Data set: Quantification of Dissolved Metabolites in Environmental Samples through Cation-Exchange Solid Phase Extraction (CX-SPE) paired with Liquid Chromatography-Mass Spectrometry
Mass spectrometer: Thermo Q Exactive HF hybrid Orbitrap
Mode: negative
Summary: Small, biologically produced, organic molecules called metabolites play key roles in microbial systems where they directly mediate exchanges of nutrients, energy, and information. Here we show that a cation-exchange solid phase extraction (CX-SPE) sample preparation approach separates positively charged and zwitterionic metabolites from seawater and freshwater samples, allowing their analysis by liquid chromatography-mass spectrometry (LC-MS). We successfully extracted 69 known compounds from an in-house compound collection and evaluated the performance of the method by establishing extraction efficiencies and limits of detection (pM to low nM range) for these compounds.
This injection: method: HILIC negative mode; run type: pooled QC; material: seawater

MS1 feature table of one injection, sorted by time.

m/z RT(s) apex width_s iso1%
237.090 486 5.0e4 26 -
92.033 486 4.7e4 15 -
61.027 487 5.7e4 20 -
61.010 487 4.7e4 14 -
227.997 488 5.0e4 14 -
93.019 488 4.2e4 8 -
98.955 488 3.8e4 18 -
155.946 489 1.3e5 61 -
141.001 489 1.0e5 100 -
141.961 489 6.8e4 13 -
256.029 489 6.2e4 12 -
134.972 489 5.8e4 26 -
209.934 489 4.6e4 43 -
377.984 489 3.8e4 29 -
167.053 490 1.4e5 69 -
174.962 490 5.4e4 42 -
82.960 490 4.1e4 77 -
272.019 491 1.6e5 90 -
202.991 491 1.4e5 17 29
179.057 491 4.4e4 21 -
210.932 492 1.6e5 58 -
288.910 492 8.4e4 42 -
61.036 492 7.0e4 6 -
165.040 492 4.2e4 46 -
84.027 492 4.2e4 38 -
152.035 492 4.1e4 17 -
173.957 493 2.7e5 58 -
136.936 493 5.1e4 44 -
174.954 494 2.0e5 56 -
310.903 494 6.8e4 22 -
234.922 494 4.6e4 12 -
125.899 495 5.8e4 10 -
292.892 496 6.5e4 25 -
61.011 496 4.1e4 20 -
156.944 497 8.3e4 41 -
118.050 497 4.9e4 34 -
227.540 497 4.2e4 7 -
114.935 499 2.4e5 62 -
122.035 499 1.9e5 4 -
201.113 499 1.5e5 9 -
190.002 499 1.3e5 13 -
100.052 499 5.0e4 11 -
69.008 499 5.0e4 5 -
84.019 499 4.7e4 9 -
175.062 500 1.6e5 6 -
90.009 500 1.3e5 6 -
172.062 500 1.2e5 6 -
202.073 500 8.9e4 20 -
178.815 500 6.6e4 5 -
174.067 500 5.0e4 9 -
228.089 500 4.3e4 16 -
204.089 500 4.3e4 14 -
140.046 500 4.1e4 11 -
151.051 500 4.1e4 9 -
148.062 500 4.0e4 7 -
165.894 501 1.1e5 6 -
99.044 501 3.8e4 7 -
61.027 502 7.0e4 22 -
227.058 502 5.1e4 141 -
257.734 503 6.3e4 7 -
138.019 504 1.0e5 52 -
120.908 504 5.4e4 12 -
212.018 504 5.3e4 19 -
189.983 505 7.5e4 17 -
220.767 505 7.3e4 9 -
312.852 505 6.8e4 12 -
269.961 505 6.7e4 12 -
61.036 505 5.7e4 6 -
390.822 505 4.9e4 12 -
61.017 506 1.6e5 7 -
167.851 506 9.3e4 14 -
224.763 506 8.4e4 14 -
178.844 506 5.0e4 7 -
180.842 506 3.9e4 8 -
218.896 507 1.4e5 8 -
61.018 507 8.2e4 4 -
334.857 507 8.0e4 14 -
220.894 507 6.4e4 6 -
216.898 507 5.8e4 7 -
392.821 507 5.6e4 11 -
160.843 507 5.2e4 7 -
171.847 507 4.8e4 13 -
301.684 508 2.1e5 11 -
255.882 508 1.4e5 12 22
222.765 508 1.3e5 12 -
169.849 508 1.3e5 14 -
410.838 508 9.3e4 10 -
408.840 508 7.4e4 10 -
259.732 508 7.0e4 13 -
146.082 508 6.5e4 19 -
176.904 508 5.5e4 7 -
184.823 509 2.9e5 12 -
180.827 509 2.9e5 12 -
301.889 509 2.6e5 13 -
303.682 509 2.4e5 11 -
303.887 509 2.3e5 12 -
253.884 509 1.6e5 11 -
290.007 509 1.4e5 18 -
305.680 509 1.3e5 11 -
256.880 509 1.0e5 11 -
267.963 509 7.5e4 8 -
299.686 509 6.9e4 9 -
314.850 509 6.9e4 16 -
118.911 509 3.8e4 17 -
292.005 510 1.7e5 16 -
92.050 510 1.2e5 187 -
227.535 510 5.1e4 90 -
124.001 510 4.4e4 8 -
61.009 511 4.6e4 6 -
242.079 512 2.7e5 11 12
302.008 512 2.2e5 12 -
212.132 512 6.5e4 76 -
136.877 512 4.7e4 6 -
157.086 512 4.1e4 11 -
116.071 513 2.0e5 12 -
300.010 514 2.2e5 11 -
163.896 514 1.2e5 7 -
178.815 514 5.2e4 9 -
138.875 514 4.7e4 21 -
212.875 515 4.2e4 27 -
211.279 515 4.0e4 28 -
212.019 516 5.0e4 11 -
283.079 516 4.6e4 13 -
69.008 516 4.2e4 12 -
124.121 517 1.1e5 11 -
312.012 517 1.1e5 42 -
61.002 517 1.1e5 8 -
330.993 517 4.9e4 14 -
171.102 517 4.4e4 60 -
94.963 518 6.0e4 94 -
227.997 518 5.1e4 11 -
152.002 520 2.8e5 13 -
151.025 520 1.0e5 14 -
61.010 520 4.3e4 25 -
150.041 521 1.3e5 12 -
116.928 521 1.0e5 44 -
194.906 521 9.0e4 41 -
125.899 521 6.2e4 8 -
377.984 521 4.1e4 41 -
156.066 521 3.8e4 27 -
185.083 523 3.3e5 3 -
256.087 523 3.1e5 146 -
225.090 523 3.0e5 5 -
187.062 523 3.0e5 4 -
201.078 523 2.9e5 4 -
160.062 523 2.9e5 5 -
184.062 523 2.8e5 5 -
79.956 523 2.8e5 11 -
179.057 523 2.8e5 4 -
216.089 523 2.7e5 3 -
210.079 523 2.7e5 4 -
183.067 523 2.6e5 5 -
108.019 523 2.5e5 4 -
108.056 523 2.5e5 4 -
158.072 523 2.5e5 5 -
119.024 523 2.5e5 3 -
160.051 523 2.4e5 4 -
190.073 523 2.3e5 5 -
148.952 523 2.3e5 45 -
156.056 523 2.2e5 5 -
133.040 523 2.2e5 3 -
149.046 523 2.0e5 6 -
116.025 523 2.0e5 3 -
191.094 523 1.9e5 4 -
228.070 523 1.9e5 3 -
255.101 523 1.9e5 7 -
239.106 523 1.9e5 3 -
249.971 523 1.9e5 5 -
228.089 523 1.9e5 7 -
172.991 523 1.8e5 6 -
156.996 523 1.8e5 5 -
93.008 523 1.8e5 5 -
151.062 523 1.7e5 6 -
203.094 523 1.7e5 3 -
161.046 523 1.7e5 4 -
224.094 523 1.6e5 4 -
215.093 523 1.6e5 4 -
149.083 523 1.5e5 3 -
146.035 523 1.5e5 6 -
135.056 523 1.5e5 5 -
169.052 523 1.5e5 4 -
346.873 523 1.5e5 5 -
134.072 523 1.5e5 4 -
161.083 523 1.5e5 6 -
211.074 523 1.5e5 7 -
104.024 523 1.4e5 7 -
199.074 523 1.4e5 4 -
164.046 523 1.4e5 5 -
199.062 523 1.4e5 4 -
162.078 523 1.4e5 5 -
242.105 523 1.4e5 5 -
89.013 523 1.3e5 6 -
191.057 523 1.3e5 4 -
176.083 523 1.3e5 8 -
152.046 523 1.2e5 4 -
188.058 523 1.2e5 6 -
230.105 523 1.2e5 7 -
243.100 523 1.2e5 9 -
348.870 523 1.2e5 5 -
242.177 523 1.2e5 12 -
